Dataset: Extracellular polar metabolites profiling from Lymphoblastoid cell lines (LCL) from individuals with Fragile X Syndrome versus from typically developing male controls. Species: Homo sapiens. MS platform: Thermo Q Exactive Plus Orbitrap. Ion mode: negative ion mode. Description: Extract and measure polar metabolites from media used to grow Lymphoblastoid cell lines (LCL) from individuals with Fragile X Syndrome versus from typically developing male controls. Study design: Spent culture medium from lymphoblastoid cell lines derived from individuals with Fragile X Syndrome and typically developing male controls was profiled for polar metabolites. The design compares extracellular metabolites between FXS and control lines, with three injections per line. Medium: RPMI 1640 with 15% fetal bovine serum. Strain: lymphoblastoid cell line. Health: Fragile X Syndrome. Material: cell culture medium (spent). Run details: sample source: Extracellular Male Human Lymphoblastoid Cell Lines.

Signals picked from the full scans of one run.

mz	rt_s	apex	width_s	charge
241.084	589	9.1e4	4	-
185.046	589	8.9e4	16	-
148.062	589	8.4e4	16	-
244.084	589	8.1e4	4	-
149.035	589	7.7e4	14	-
224.094	589	7.6e4	3	-
217.073	589	7.1e4	17	-
230.068	589	7.1e4	4	-
100.003	589	6.8e4	9	-
201.037	589	6.4e4	9	-
253.084	589	6.1e4	4	-
226.109	589	5.6e4	4	-
126.030	589	5.6e4	19	-
231.100	589	5.3e4	4	-
282.111	589	5.2e4	3	-
238.073	589	5.1e4	4	-
246.099	589	4.9e4	4	-
227.068	589	4.6e4	4	-
179.884	590	4.5e5	17	-
198.893	590	3.5e5	20	-
236.902	590	2.4e5	15	-
423.161	590	2.3e5	17	1
225.061	590	2.1e5	14	-
277.033	590	1.6e5	11	-
265.148	590	1.2e5	30	-
437.177	590	6.6e4	20	-
299.015	590	6.5e4	14	-
119.034	590	5.7e4	10	-
88.003	590	5.6e4	27	-
395.130	590	4.6e4	15	1
278.981	590	1.9e5	10	1
339.200	590	1.4e5	30	-
297.153	590	1.1e5	23	-
254.913	592	3.8e5	16	-
176.889	592	2.4e5	17	-
409.146	592	1.3e5	16	1
180.882	592	1.2e5	19	-
129.018	592	1.0e5	24	-
96.972	592	8.4e4	10	-
354.839	592	8.2e4	12	1
